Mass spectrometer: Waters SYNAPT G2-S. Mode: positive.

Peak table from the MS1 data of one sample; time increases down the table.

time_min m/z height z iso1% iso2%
19.24 251.8994 2.9e2 - - -
19.30 439.7936 6.3e2 - - -
19.30 369.8225 4.7e2 - - -
19.30 479.7411 4.4e2 - - -
19.30 331.8445 3.7e2 - - -
19.30 613.1502 2.5e2 - - -
19.30 389.7856 2.5e2 - - -
19.30 241.8793 2.2e2 - - -
19.38 309.8640 5.9e2 - - -
19.38 556.7207 2.7e2 - - -
19.38 172.8621 2.4e2 - - -
19.38 167.9174 1.8e2 - - -
19.38 319.8416 1.5e2 - - -
19.43 313.8827 5.2e2 - - -
19.43 325.8354 5.2e2 - - -
19.43 393.8181 4.8e2 - - -
19.43 531.7582 3.8e2 - - -
19.43 317.8183 3.7e2 - - -
19.43 323.8285 3.3e2 - - -
19.43 534.7409 2.7e2 - - -
19.43 414.7708 2.5e2 - - -
19.49 347.8123 6.1e2 - - -
19.49 339.8371 5.2e2 - - -
19.49 339.8261 4.6e2 - - -
19.49 664.1730 3.8e2 - - -
19.49 409.7880 3.6e2 - - -
19.49 525.7504 2.8e2 - - -
19.49 370.8447 2.3e2 - - -
19.49 214.9175 2.0e2 - - -
19.57 329.8485 8.2e2 - - -
19.57 336.8637 5.6e2 - - -
19.57 360.8863 5.1e2 - - -
19.57 475.8057 3.6e2 - - -
19.57 389.8037 3.2e2 - - -
19.57 464.7837 3.1e2 - - -
19.57 391.8192 2.9e2 - - -
19.57 438.8273 2.7e2 - - -
19.57 499.7526 1.9e2 - - -
19.57 348.8517 1.7e2 - - -
19.63 340.8402 5.0e2 - - -
19.63 421.7808 3.7e2 - - -
19.63 465.7779 2.5e2 - - -
19.63 395.8266 2.4e2 - - -
19.63 431.7992 2.2e2 - - -
19.71 337.8590 6.1e2 - - -
19.71 377.8534 4.8e2 - - -
19.71 424.7889 4.7e2 - - -
19.71 397.7996 4.5e2 - - -
19.71 492.7772 3.4e2 - - -
19.71 364.8240 2.9e2 - - -
19.71 445.7988 2.8e2 - - -
19.71 417.7742 2.7e2 - - -
19.71 286.9234 2.6e2 - - -
19.71 436.7485 1.7e2 - - -
19.77 262.8659 3.9e2 - - -
19.77 486.7559 3.5e2 - - -
19.77 389.7791 3.4e2 - - -
19.77 490.7370 3.4e2 - - -
19.77 387.8371 3.1e2 - - -
19.77 469.7578 2.9e2 - - -
19.77 241.8843 2.7e2 - - -
19.77 376.8478 2.7e2 - - -
19.77 491.7674 1.6e2 - - -
19.85 226.9475 5.9e2 - - -
19.85 345.8566 5.7e2 - - -
19.85 407.7843 4.2e2 - - -
19.85 414.8336 2.2e2 - - -
19.85 444.7738 2.2e2 - - -
19.90 394.7916 3.3e2 - - -
19.90 459.7685 3.1e2 - - -
19.90 359.8298 2.8e2 - - -
19.90 484.1131 2.7e2 - - -
19.90 367.8047 2.2e2 - - -
19.90 363.7875 2.2e2 - - -
19.96 267.8727 4.4e2 - - -
19.96 341.8264 4.3e2 - - -
19.96 461.7737 3.6e2 - - -
19.96 546.7285 2.9e2 - - -
19.96 295.8657 2.9e2 - - -
19.96 339.8006 2.0e2 - - -
19.96 341.8015 1.7e2 - - -
20.04 402.8080 9.1e2 - - -
20.04 362.9238 4.6e2 - - -
20.04 376.8585 4.5e2 - - -
20.04 385.8031 4.0e2 - - -
20.04 381.8226 3.4e2 - - -
20.04 456.7658 3.4e2 - - -
20.04 310.8638 2.7e2 - - -
20.04 286.9183 2.5e2 - - -
20.04 404.8152 2.5e2 - - -
20.04 335.8312 2.5e2 - - -
20.04 264.8624 2.2e2 - - -
20.04 302.8894 2.2e2 - - -
20.10 335.8660 9.0e2 - - -
20.10 282.9019 3.5e2 - - -
20.10 429.7659 3.0e2 - - -
20.10 270.9103 2.6e2 - - -
20.10 551.7574 1.6e2 - - -
20.18 414.2677 7.6e2 - - -
20.18 464.7421 3.3e2 - - -
20.18 356.8069 3.2e2 - - -
20.18 308.8579 2.9e2 - - -
20.18 497.1143 2.5e2 - - -
20.23 375.8476 5.2e2 - - -
20.23 357.8368 4.6e2 - - -
20.23 363.8219 4.5e2 - - -
20.23 412.7566 3.6e2 - - -
20.23 352.8288 3.4e2 - - -
20.23 432.7807 2.9e2 - - -
20.23 251.8998 2.9e2 - - -
20.23 417.8111 2.8e2 - - -
20.23 428.7683 2.7e2 - - -
20.23 266.9144 2.6e2 - - -
20.23 325.8265 2.5e2 - - -
20.23 473.8360 2.5e2 - - -
20.32 418.8809 4.2e2 - - -
20.32 411.7544 3.8e2 - - -
20.32 434.7830 3.3e2 - - -
20.32 687.6878 2.6e2 - - -
20.32 507.7510 2.6e2 - - -
20.32 477.7747 2.5e2 - - -
20.32 354.8286 2.3e2 - - -
20.32 470.7650 2.2e2 - - -
20.32 413.7985 2.0e2 - - -
20.32 440.7666 1.9e2 - - -
20.32 280.8326 1.8e2 - - -
20.37 407.8156 5.3e2 - - -
20.37 428.0326 5.0e2 - - -
20.37 447.8110 4.7e2 - - -
20.37 295.8745 4.4e2 - - -
20.37 437.8194 4.3e2 - - -
20.37 309.8520 4.1e2 - - -
20.37 439.7844 3.3e2 - - -
20.37 257.8887 3.2e2 - - -
20.37 255.8783 3.0e2 - - -
20.37 315.8557 2.9e2 - - -
20.37 403.8093 2.6e2 - - -
20.37 529.7579 2.5e2 - - -
20.37 383.8110 2.5e2 - - -
20.37 359.8011 2.5e2 - - -
20.37 424.7956 2.2e2 - - -
20.43 331.8424 8.0e2 1 36 -
20.43 347.8433 4.8e2 - - -
20.43 269.8732 4.2e2 - - -
20.43 348.8814 3.3e2 - - -
20.43 462.7797 3.1e2 - - -
20.43 439.7612 2.4e2 - - -
20.43 477.7832 2.2e2 - - -
20.43 427.7598 2.2e2 - - -
20.51 370.8371 4.4e2 - - -
20.51 297.8345 4.4e2 - - -
20.51 357.8087 4.2e2 - - -
20.51 270.9040 3.7e2 - - -
20.51 327.8414 3.4e2 - - -
20.51 537.7792 3.1e2 - - -
20.51 402.7760 2.8e2 - - -
20.51 310.8706 2.6e2 - - -
20.51 239.8758 2.2e2 - - -
20.51 411.8084 1.6e2 - - -
20.57 369.8292 1.1e3 - - -
20.57 269.9082 8.3e2 - - -
20.57 341.8373 5.4e2 - - -
20.57 399.7955 5.1e2 - - -
20.57 305.8668 5.0e2 - - -
20.57 394.7875 4.6e2 - - -
20.57 463.7738 4.0e2 - - -
20.57 464.7739 3.6e2 - - -
20.57 316.8685 3.4e2 - - -
20.57 379.8297 3.4e2 - - -
20.57 447.7799 2.9e2 - - -
20.57 314.8468 2.7e2 - - -
20.57 563.7087 2.6e2 - - -
20.57 394.8211 2.4e2 - - -
20.57 353.8364 2.3e2 - - -
20.57 113.9644 2.3e2 - - -
20.65 340.8405 4.8e2 - - -
20.65 291.8628 3.1e2 - - -
20.65 447.7727 2.9e2 - - -
20.65 289.8620 2.9e2 - - -
20.65 501.7634 2.9e2 - - -
20.65 398.8297 2.9e2 - - -
20.65 263.8715 2.8e2 - - -
20.65 387.8298 2.8e2 - - -
20.65 407.7801 2.1e2 - - -
20.70 290.8545 6.2e2 - - -
20.70 330.8499 5.3e2 - - -
20.70 524.7428 4.1e2 - - -
20.70 554.7511 3.7e2 - - -
20.70 309.8567 3.7e2 - - -
20.70 397.8347 3.5e2 - - -
20.70 484.7596 2.8e2 - - -
20.70 405.8459 2.7e2 - - -
20.70 546.7313 2.6e2 - - -
20.70 418.7850 2.5e2 - - -
20.70 438.8251 2.5e2 - - -
20.70 391.8271 2.5e2 - - -
20.70 496.7568 2.2e2 - - -
20.70 427.7956 2.1e2 - - -
20.70 491.7370 1.9e2 - - -
20.70 364.8594 1.9e2 - - -
